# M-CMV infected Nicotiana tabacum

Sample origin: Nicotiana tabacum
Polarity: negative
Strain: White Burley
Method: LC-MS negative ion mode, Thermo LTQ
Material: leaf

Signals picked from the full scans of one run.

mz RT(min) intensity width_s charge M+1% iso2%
509.5 5.60 2.7e3 2 - - -
856.6 5.60 2.0e3 6 - - -
754.7 5.60 1.7e3 7 - - -
763.6 5.60 1.3e3 7 - - -
897.3 5.60 1.2e3 5 - - -
780.6 5.60 1.1e3 3 - - -
694.7 5.61 4.9e3 5 - - -
692.5 5.61 4.9e3 5 - - -
423.5 5.61 3.6e3 6 - - -
732.8 5.61 3.3e3 8 - - -
434.8 5.61 2.4e3 3 - - -
421.5 5.61 2.0e3 2 - - -
174.1 5.61 1.9e3 10 - - -
351.1 5.61 1.7e3 2 - - -
726.7 5.61 1.7e3 8 - - -
796.7 5.61 1.7e3 4 - - -
425.6 5.61 1.1e3 3 - - -
400.0 5.61 5.0e3 5 - - -
680.6 5.61 4.6e3 6 - - -
890.2 5.61 3.1e3 15 - - -
640.7 5.61 2.8e3 4 1 59 -
923.3 5.61 2.3e3 5 - - -
684.3 5.61 2.2e3 7 - - -
707.8 5.61 2.0e3 5 - - -
424.6 5.61 1.9e3 9 - - -
294.3 5.61 1.8e3 4 - - -
746.9 5.61 1.6e3 7 - - -
207.2 5.61 1.1e3 4 - - -
375.2 5.62 4.8e3 3 - - -
666.0 5.62 4.7e3 12 - - -
606.7 5.62 2.6e3 6 - - -
685.5 5.62 2.2e3 7 - - -
385.5 5.62 1.8e3 2 - - -
705.1 5.62 1.6e3 4 - - -
782.8 5.62 1.5e3 7 - - -
705.7 5.62 9.4e2 3 - - -
654.1 5.63 5.2e3 3 - - -
507.2 5.63 5.1e3 4 - - -
681.6 5.63 4.4e3 4 - - -
809.7 5.63 3.8e3 3 - - -
627.3 5.63 3.8e3 2 - - -
552.9 5.63 3.1e3 5 - - -
840.9 5.63 2.2e3 2 - - -
383.2 5.63 2.2e3 5 - - -
412.6 5.63 1.9e3 4 - - -
365.4 5.63 1.4e3 3 - - -
967.8 5.63 1.3e3 5 - - -
489.5 5.63 3.1e3 2 1 47 -
752.7 5.63 2.9e3 12 - - -
609.6 5.63 2.2e3 7 - - -
931.9 5.63 2.0e3 4 1 90 -
511.6 5.63 1.9e3 5 - - -
486.6 5.63 1.8e3 5 - - -
672.7 5.63 1.7e3 6 - - -
778.8 5.63 1.6e3 5 - - -
523.6 5.63 1.5e3 3 - - -
439.7 5.63 1.4e3 3 - - -
250.3 5.63 1.1e3 2 - - -
460.6 5.64 5.8e3 51 - - -
595.5 5.64 4.6e3 12 - - -
443.5 5.64 4.5e3 3 - - -
844.1 5.64 3.5e3 5 - - -
955.1 5.64 3.4e3 5 1 69 -
328.5 5.64 2.3e3 4 - - -
740.7 5.64 2.3e3 9 - - -
437.6 5.64 2.2e3 8 - - -
741.7 5.64 2.1e3 8 - - -
686.6 5.64 2.0e3 3 - - -
671.9 5.64 1.9e3 5 - - -
895.5 5.64 1.8e3 7 - - -
868.9 5.64 1.7e3 3 - - -
925.4 5.64 1.7e3 6 - - -
716.0 5.64 1.6e3 4 - - -
408.7 5.64 1.5e3 4 - - -
493.6 5.64 1.2e3 9 - - -
679.8 5.65 5.5e3 10 - - -
819.3 5.65 5.2e3 5 - - -
420.6 5.65 4.5e3 13 - - -
693.9 5.65 4.4e3 3 - - -
696.0 5.65 2.6e3 3 - - -
688.9 5.65 2.6e3 6 - - -
591.5 5.65 2.1e3 3 - - -
132.1 5.65 1.8e3 20 - - -
734.9 5.65 1.4e3 3 - - -
757.1 5.65 1.1e3 2 - - -
341.5 5.66 4.2e3 3 - - -
953.7 5.66 4.0e3 9 1 78 -
817.1 5.66 2.1e3 8 - - -
438.7 5.66 1.8e3 5 - - -
829.5 5.66 1.1e3 3 - - -
303.5 5.66 4.2e3 3 - - -
855.6 5.66 2.7e3 6 - - -
830.3 5.66 2.4e3 4 - - -
956.4 5.66 1.9e3 3 - - -
922.7 5.66 1.2e3 3 - - -
538.6 5.66 1.1e3 4 - - -
664.0 5.67 5.2e3 12 - - -
301.7 5.67 4.7e3 2 - - -
291.4 5.67 3.6e3 3 - - -
387.3 5.67 2.4e3 2 - - -
